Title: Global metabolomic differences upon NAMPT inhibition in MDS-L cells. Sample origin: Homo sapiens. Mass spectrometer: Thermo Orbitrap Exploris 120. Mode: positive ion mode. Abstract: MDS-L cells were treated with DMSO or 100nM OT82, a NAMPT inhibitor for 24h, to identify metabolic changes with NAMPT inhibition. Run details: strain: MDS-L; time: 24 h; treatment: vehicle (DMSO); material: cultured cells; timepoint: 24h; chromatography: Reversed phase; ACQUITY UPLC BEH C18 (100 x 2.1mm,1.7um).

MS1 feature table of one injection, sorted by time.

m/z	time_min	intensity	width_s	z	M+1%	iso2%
580.721	0.69	2.0e5	4	-	-	-
360.819	0.69	1.9e5	5	-	-	-
418.777	0.69	1.9e5	4	-	-	-
476.736	0.69	1.9e5	5	-	-	-
544.744	0.69	1.8e5	3	-	-	-
440.824	0.69	1.7e5	3	-	-	-
600.706	0.69	1.6e5	4	-	-	-
233.079	0.69	1.6e5	1	-	-	-
602.703	0.69	1.6e5	4	-	-	-
484.741	0.69	1.5e5	6	-	-	-
238.967	0.69	1.2e5	3	-	-	-
640.677	0.69	8.9e4	5	-	-	-
594.651	0.69	7.8e4	6	-	-	-
358.821	0.70	4.5e5	4	-	-	-
300.863	0.70	4.0e5	3	-	-	-
520.765	0.70	3.7e5	3	-	-	-
542.747	0.70	2.9e5	3	-	-	-
398.840	0.70	2.7e5	3	-	-	-
522.762	0.70	2.4e5	4	-	-	-
195.003	0.70	2.3e5	4	-	-	-
171.149	0.70	2.2e5	66	-	-	-
420.822	0.70	2.2e5	3	-	-	-
578.724	0.70	2.1e5	4	-	-	-
157.084	0.70	2.0e5	2	-	-	-
474.739	0.70	2.0e5	5	-	-	-
478.780	0.70	1.8e5	2	-	-	-
480.843	0.70	1.8e5	2	-	-	-
500.780	0.70	1.7e5	3	-	-	-
380.821	0.70	1.7e5	5	-	-	-
640.724	0.70	1.4e5	3	-	-	-
338.837	0.70	1.4e5	3	-	-	-
638.680	0.70	1.4e5	5	-	-	-
366.827	0.70	1.2e5	4	-	-	-
644.766	0.70	1.2e5	1	-	-	-
114.091	0.70	1.1e5	2	-	-	-
174.128	0.70	1.1e5	51	-	-	-
426.830	0.70	9.9e4	3	-	-	-
239.149	0.70	8.6e4	2	-	-	-
518.799	0.70	8.5e4	2	-	-	-
502.825	0.70	5.1e5	2	-	-	-
268.894	0.70	3.4e5	4	-	-	-
244.896	0.70	3.1e5	3	-	-	-
336.840	0.70	2.7e5	5	-	-	-
524.807	0.70	2.5e5	2	-	-	-
484.788	0.70	2.4e5	3	-	-	-
498.783	0.70	2.3e5	3	-	-	-
360.884	0.70	1.9e5	2	-	-	-
464.803	0.70	1.9e5	3	-	-	-
622.784	0.70	1.8e5	2	-	-	-
662.706	0.70	1.8e5	2	-	-	-
560.783	0.70	1.7e5	2	-	-	-
636.683	0.70	1.4e5	4	-	-	-
600.802	0.70	1.3e5	2	-	-	-
116.995	0.70	1.2e5	4	-	-	-
664.703	0.70	1.2e5	2	-	-	-
724.706	0.70	1.0e5	1	-	-	-
114.055	0.70	9.3e4	6	-	-	-
702.724	0.70	8.9e4	2	-	-	-
556.677	0.70	8.1e4	5	-	-	-
74.096	0.71	4.4e5	9	-	-	-
438.780	0.71	3.4e5	7	-	-	-
140.011	0.71	2.7e5	4	-	-	-
582.765	0.71	2.0e5	3	-	-	-
660.662	0.71	1.8e5	4	-	-	-
100.989	0.71	1.7e5	4	-	-	-
440.777	0.71	1.4e5	4	-	-	-
556.742	0.71	1.0e5	4	-	-	-
720.618	0.71	1.0e5	4	-	-	-
716.623	0.71	9.6e4	4	-	-	-
110.060	0.71	6.1e4	12	-	-	-
718.620	0.71	1.3e5	6	-	-	-
76.039	0.71	9.9e4	6	-	-	-
199.180	0.71	8.7e4	18	-	-	-
88.076	0.71	7.6e4	10	-	-	-
344.215	0.71	7.1e4	65	-	-	-
158.081	0.71	6.5e4	6	-	-	-
596.695	0.71	6.4e4	3	-	-	-
146.081	0.71	6.3e4	5	-	-	-
512.713	0.71	5.0e4	1	-	-	-
496.739	0.71	2.7e5	6	-	-	-
84.045	0.71	1.9e5	25	-	-	-
584.762	0.71	5.7e4	1	-	-	-
312.795	0.71	5.6e4	5	-	-	-
778.576	0.71	5.1e4	3	-	-	-
314.792	0.71	4.5e4	2	-	-	-
658.665	0.72	1.3e5	7	-	-	-
83.061	0.72	9.0e4	4	-	-	-
532.698	0.72	8.3e4	5	-	-	-
418.730	0.72	6.7e4	3	-	-	-
638.631	0.72	6.0e4	4	-	-	-
394.751	0.72	5.1e4	4	-	-	-
476.689	0.72	7.6e4	5	-	-	-
586.615	0.72	6.2e4	4	-	-	-
448.715	0.72	5.8e4	5	-	-	-
488.668	0.72	4.7e4	2	-	-	-
776.579	0.73	6.0e4	5	-	-	-
624.541	0.73	8.1e4	4	-	-	-
392.754	0.73	8.0e4	5	-	-	-
590.657	0.73	6.7e4	4	-	-	-
672.594	0.73	6.6e4	4	-	-	-
202.856	0.73	5.5e4	4	-	-	-
650.612	0.73	5.3e4	2	-	-	-
178.086	0.73	5.1e4	12	-	-	-
558.674	0.73	5.0e4	2	-	-	-
322.738	0.73	5.0e4	4	-	-	-
510.621	0.73	4.8e4	3	-	-	-
362.225	0.73	3.9e4	2	-	-	-
378.729	0.74	1.1e5	5	-	-	-
175.090	0.74	7.9e4	65	-	-	-
602.576	0.74	7.2e4	3	-	-	-
708.523	0.74	6.9e4	4	-	-	-
864.428	0.74	6.8e4	3	-	-	-
320.771	0.74	6.3e4	4	-	-	-
452.710	0.74	5.9e4	4	-	-	-
730.553	0.74	5.5e4	4	-	-	-
712.582	0.74	5.1e4	4	-	-	-
764.485	0.74	4.6e4	3	-	-	-
594.603	0.74	3.8e4	2	-	-	-
662.531	0.74	1.1e5	3	-	-	-
544.617	0.74	9.0e4	4	-	-	-
680.503	0.74	6.4e4	2	-	-	-
568.579	0.74	5.9e4	2	-	-	-
732.550	0.74	5.5e4	5	-	-	-
798.417	0.74	5.2e4	3	-	-	-
496.644	0.74	4.9e4	3	-	-	-
840.449	0.74	4.6e4	3	-	-	-
558.640	0.74	4.6e4	3	-	-	-
610.612	0.74	4.3e4	4	-	-	-
117.055	0.74	3.9e4	2	-	-	-
288.769	0.74	3.7e4	1	-	-	-
710.520	0.74	3.7e4	2	-	-	-
548.611	0.75	3.4e5	4	-	-	-
606.570	0.75	2.9e5	4	-	-	-
546.614	0.75	2.7e5	4	-	-	-
506.627	0.75	2.0e5	4	-	-	-
664.528	0.75	1.7e5	4	-	-	-
646.570	0.75	1.3e5	4	-	-	-
668.523	0.75	1.2e5	3	-	-	-
562.588	0.75	1.2e5	4	-	-	-
444.674	0.75	1.1e5	4	-	-	-
748.510	0.75	1.0e5	4	-	-	-
750.507	0.75	9.2e4	4	-	-	-
692.596	0.75	9.1e4	4	-	-	-
780.445	0.75	9.0e4	3	-	-	-
784.440	0.75	8.4e4	3	-	-	-
334.748	0.75	8.4e4	5	-	-	-
686.558	0.75	7.7e4	4	-	-	-
592.606	0.75	7.7e4	5	-	-	-
810.511	0.75	7.3e4	4	-	-	-
846.440	0.75	7.2e4	4	-	-	-
520.670	0.75	6.9e4	4	-	-	-
502.632	0.75	6.9e4	4	-	-	-
724.484	0.75	6.8e4	3	-	-	-
626.538	0.75	6.5e4	2	-	-	-
620.547	0.75	6.4e4	3	-	-	-
694.594	0.75	6.0e4	5	-	-	-
786.485	0.75	5.2e4	2	-	-	-
644.573	0.75	4.8e4	4	-	-	-
752.505	0.75	4.6e4	2	-	-	-
766.482	0.75	4.5e4	2	-	-	-
678.505	0.75	4.0e4	2	-	-	-
788.482	0.75	3.8e4	2	-	-	-
720.490	0.75	3.8e4	2	-	-	-
556.643	0.75	3.8e4	2	-	-	-
666.526	0.75	1.4e5	4	-	-	-
610.564	0.75	1.3e5	4	-	-	-
782.443	0.75	1.1e5	3	-	-	-
566.582	0.75	1.1e5	4	-	-	-
622.544	0.75	1.0e5	5	-	-	-
694.546	0.75	9.1e4	4	-	-	-
706.526	0.75	8.9e4	4	-	-	-
682.500	0.75	6.8e4	4	-	-	-
670.520	0.75	6.7e4	2	-	-	-
722.487	0.75	6.3e4	3	-	-	-
500.681	0.75	6.2e4	4	-	-	-
276.789	0.75	6.1e4	3	-	-	-
452.662	0.75	5.9e4	4	-	-	-
608.615	0.75	5.6e4	3	-	-	-
726.481	0.75	5.4e4	2	-	-	-
185.115	0.75	4.3e4	5	-	-	-
782.491	0.75	3.5e4	2	-	-	-
550.608	0.75	2.6e5	4	-	-	-
844.443	0.75	9.8e4	4	-	-	-
578.629	0.75	8.4e4	4	-	-	-
324.735	0.75	7.9e4	5	-	-	-
650.565	0.75	7.7e4	5	-	-	-
746.514	0.75	7.4e4	4	-	-	-
704.529	0.75	7.1e4	4	-	-	-
866.426	0.75	6.9e4	4	-	-	-
216.833	0.75	5.8e4	3	-	-	-
906.444	0.75	5.2e4	4	-	-	-
207.972	0.75	5.2e4	5	-	-	-
752.552	0.75	5.0e4	3	-	-	-
652.609	0.75	4.7e4	3	-	-	-
812.508	0.75	4.1e4	2	-	-	-
860.418	0.75	4.0e4	2	-	-	-
904.446	0.76	6.4e4	4	-	-	-
750.556	0.76	5.5e4	2	-	-	-
266.776	0.76	5.3e4	4	-	-	-
612.561	0.76	5.2e4	2	-	-	-
177.025	0.76	4.7e4	4	-	-	-
271.965	0.76	6.1e4	5	-	-	-
326.732	0.76	4.1e4	2	-	-	-
408.717	0.77	5.0e4	2	-	-	-
159.113	0.77	4.0e4	61	-	-	-
206.821	0.77	3.5e4	2	-	-	-
178.993	0.77	4.1e4	3	-	-	-
384.691	0.77	4.0e4	4	-	-	-
133.061	0.77	3.9e4	4	-	-	-
348.761	0.78	5.1e4	5	-	-	-
350.758	0.78	4.5e4	3	-	-	-
305.949	0.78	3.4e4	2	-	-	-
406.720	0.78	3.2e4	2	-	-	-
290.803	0.78	8.7e4	6	-	-	-
720.665	0.78	3.9e4	2	-	-	-
642.722	0.78	3.9e4	1	-	-	-
724.706	0.78	3.7e4	1	-	-	-
150.112	0.78	3.1e4	3	-	-	-
169.058	0.79	5.9e4	4	-	-	-
352.803	0.79	5.3e4	4	-	-	-
292.800	0.79	4.4e4	3	-	-	-
426.830	0.79	3.6e4	1	-	-	-
502.825	0.79	3.3e5	2	-	-	-
268.821	0.79	7.2e4	9	-	-	-
330.821	0.79	7.0e4	6	-	-	-
126.022	0.79	6.9e4	2	-	-	-
326.014	0.79	6.6e4	2	-	-	-
323.012	0.79	6.5e4	3	-	-	-
644.766	0.79	5.5e4	1	-	-	-
518.799	0.79	5.2e4	2	-	-	-
270.818	0.79	5.0e4	6	-	-	-
702.724	0.79	5.0e4	1	-	-	-
336.944	0.79	3.8e4	3	-	-	-
384.870	0.79	3.2e4	1	-	-	-
480.843	0.80	2.3e5	2	-	-	-
600.802	0.80	1.9e5	2	-	-	-
622.784	0.80	1.7e5	1	-	-	-
742.743	0.80	7.4e4	1	-	-	-
698.779	0.80	5.3e4	1	-	-	-
496.817	0.80	5.1e4	2	-	-	-
192.159	0.80	4.6e4	2	-	-	-
862.702	0.80	3.6e4	1	-	-	-
145.026	0.80	2.9e4	2	-	-	-
840.719	0.80	2.9e4	2	-	-	-
360.884	0.80	2.5e5	2	-	-	-
173.021	0.80	1.5e5	2	-	-	-
458.861	0.80	1.4e5	2	-	-	-
578.820	0.80	8.4e4	1	-	-	-
202.180	0.80	7.5e4	1	-	-	-
338.902	0.80	7.2e4	2	-	-	-
213.076	0.80	5.6e4	65	-	-	-
720.761	0.80	5.1e4	2	-	-	-
348.857	0.80	4.7e4	3	-	-	-
676.797	0.80	3.7e4	2	-	-	-
616.776	0.80	3.3e4	2	-	-	-
120.066	0.80	2.9e4	2	-	-	-
436.879	0.80	2.9e4	1	-	-	-
148.043	0.80	3.3e5	1	-	-	-
352.055	0.80	2.8e5	2	1	10	-
307.083	0.80	2.4e5	2	2	29	-
291.907	0.80	1.6e5	8	-	-	-
144.982	0.80	1.6e5	1	-	-	-
450.032	0.80	1.5e5	1	-	-	-
349.118	0.80	1.5e5	1	-	-	-
370.839	0.80	8.9e4	2	-	-	-
146.980	0.80	7.6e4	1	-	-	-
472.014	0.80	7.6e4	1	-	-	-
613.160	0.80	5.3e4	2	-	-	-
241.155	0.80	4.9e4	1	-	-	-
119.090	0.80	4.4e4	2	-	-	-
275.935	0.80	4.2e4	7	-	-	-
490.798	0.80	4.1e4	2	-	-	-
346.047	0.80	4.0e4	1	-	-	-
154.086	0.80	4.0e4	2	-	-	-
297.243	0.80	3.3e4	2	-	-	-
157.035	0.81	4.6e5	1	-	-	-
150.058	0.81	2.9e5	1	-	-	-
176.055	0.81	2.6e5	1	-	-	-
198.037	0.81	1.3e5	1	-	-	-
251.889	0.81	1.0e5	5	-	-	-
158.045	0.81	1.0e5	1	-	-	-
220.019	0.81	9.6e4	1	-	-	-
215.016	0.81	8.3e4	1	-	-	-
166.053	0.81	8.3e4	2	-	-	-
392.821	0.81	8.0e4	4	-	-	-
139.054	0.81	7.7e4	4	-	-	-
218.139	0.81	7.0e4	1	-	-	-
139.050	0.81	6.6e4	1	-	-	-
187.126	0.81	6.4e4	36	-	-	-
134.045	0.81	6.3e4	2	-	-	-
293.907	0.81	4.6e4	7	-	-	-
512.780	0.81	4.6e4	3	-	-	-
159.031	0.81	4.3e4	1	-	-	-
133.930	0.81	3.6e4	12	-	-	-
182.081	0.81	4.3e5	2	1	9	-
129.052	0.81	1.3e5	1	-	-	-
272.862	0.81	1.1e5	4	-	-	-
165.055	0.81	9.8e4	1	-	-	-
133.927	0.81	7.3e4	7	-	-	-
313.889	0.81	5.5e4	5	-	-	-
236.998	0.81	5.0e4	1	-	-	-
253.886	0.81	4.0e4	5	-	-	-
593.158	0.81	3.2e4	4	-	-	-
231.904	0.82	7.6e4	7	-	-	-
176.954	0.82	4.4e4	8	-	-	-
110.522	0.82	3.3e4	1	-	-	-
229.907	0.82	2.0e5	7	-	-	-
146.165	0.82	1.3e5	3	-	-	-
218.984	0.82	6.8e4	18	-	-	-
189.888	0.82	3.1e4	4	-	-	-
149.940	0.83	1.7e5	11	-	-	-
176.952	0.83	5.8e4	10	-	-	-
178.949	0.83	3.9e4	8	-	-	-
90.008	0.83	6.0e4	1	-	-	-
170.961	0.83	5.3e4	8	-	-	-
174.953	0.84	3.0e5	11	-	-	-
131.930	0.84	1.9e5	11	-	-	-
174.957	0.84	1.9e5	11	-	-	-
175.955	0.84	1.0e5	8	-	-	-
201.927	0.84	9.7e4	8	-	-	-
203.975	0.84	3.9e4	6	-	-	-
110.522	0.84	3.3e4	1	-	-	-
151.941	0.84	3.1e4	11	-	-	-
151.937	0.84	5.7e4	10	-	-	-
450.019	0.85	5.9e4	8	-	-	-
203.007	0.85	3.4e4	13	-	-	-
428.037	0.86	2.0e5	13	1	15	-
228.899	0.86	4.3e4	6	-	-	-
158.998	0.86	3.0e4	8	-	-	-
110.522	0.87	6.0e4	2	-	-	-
349.054	0.87	5.0e4	3	-	-	-
134.039	0.87	4.0e4	8	-	-	-
109.022	0.87	4.2e4	5	-	-	-
182.029	0.88	1.1e5	8	-	-	-
560.079	0.88	4.9e4	7	-	-	-
145.990	0.88	4.6e4	9	-	-	-
119.001	0.88	3.2e4	12	-	-	-
112.021	0.88	3.0e4	3	-	-	-
330.073	0.88	2.1e5	2	1	14	-
238.952	0.88	6.9e4	12	-	-	-
168.983	0.88	5.1e4	9	-	-	-
215.936	0.88	3.6e4	6	-	-	-
236.957	0.89	1.8e5	14	-	-	-
224.948	0.89	1.4e5	9	-	-	-
90.009	0.89	1.1e5	3	-	-	-
237.955	0.89	6.5e4	12	-	-	-
574.095	0.89	6.0e4	9	-	-	-
177.952	0.89	3.6e4	9	-	-	-
191.935	0.89	3.1e4	19	-	-	-
309.089	0.89	3.0e4	1	-	-	-
211.941	0.89	2.0e5	18	-	-	-
185.983	0.89	1.6e5	53	-	-	-
127.979	0.89	8.5e4	8	-	-	-
106.520	0.89	6.0e4	7	-	-	-
252.944	0.89	4.3e4	19	-	-	-
222.112	0.89	4.3e4	12	-	-	-
307.585	0.89	2.0e5	2	-	-	-
176.055	0.89	1.8e5	2	-	-	-
148.043	0.89	1.2e5	2	-	-	-
166.053	0.89	1.2e5	2	-	-	-
198.037	0.89	1.2e5	2	-	-	-
177.958	0.89	6.2e4	17	-	-	-
213.941	0.89	5.6e4	14	-	-	-
150.058	0.89	5.4e4	2	-	-	-
134.045	0.89	5.4e4	2	-	-	-
613.160	0.89	5.3e4	2	-	-	-
109.022	0.89	5.0e4	2	-	-	-
117.982	0.89	4.4e4	10	-	-	-
193.930	0.90	4.0e5	19	-	-	-
215.016	0.90	7.2e4	2	-	-	-
158.045	0.90	5.5e4	2	-	-	-
195.930	0.90	3.2e4	14	-	-	-
101.010	0.90	2.9e4	4	-	-	-
129.052	0.90	6.3e4	2	-	-	-
101.011	0.90	4.9e4	5	-	-	-
224.128	0.90	3.9e4	11	-	-	-
120.027	0.90	3.8e4	14	-	-	-
448.291	0.91	9.9e4	8	-	-	-
349.118	0.91	3.8e4	3	-	-	-
136.076	0.91	3.7e4	7	-	-	-
105.520	0.91	1.0e5	46	-	-	-
182.081	0.92	4.7e5	5	1	11	-
165.055	0.92	8.8e4	5	-	-	-
144.957	0.92	8.3e4	48	-	-	-
195.968	0.92	1.1e5	15	-	-	-
140.996	0.92	7.6e4	56	-	-	-
212.053	0.92	5.8e4	6	-	-	-
100.513	0.94	6.7e4	39	-	-	-
101.011	0.94	5.5e4	2	-	-	-
155.070	0.94	4.4e4	58	-	-	-
107.020	0.94	4.2e4	4	-	-	-
526.954	0.94	3.6e4	21	-	-	-
190.988	0.94	1.9e5	15	-	-	-
190.071	0.94	7.1e4	6	-	-	-
129.055	0.94	5.6e4	13	-	-	-
87.100	0.94	3.0e4	8	-	-	-
91.006	0.95	2.5e5	43	-	-	-
168.013	0.95	7.5e4	11	-	-	-
109.022	0.95	7.4e4	3	-	-	-
126.987	0.95	7.8e4	12	-	-	-
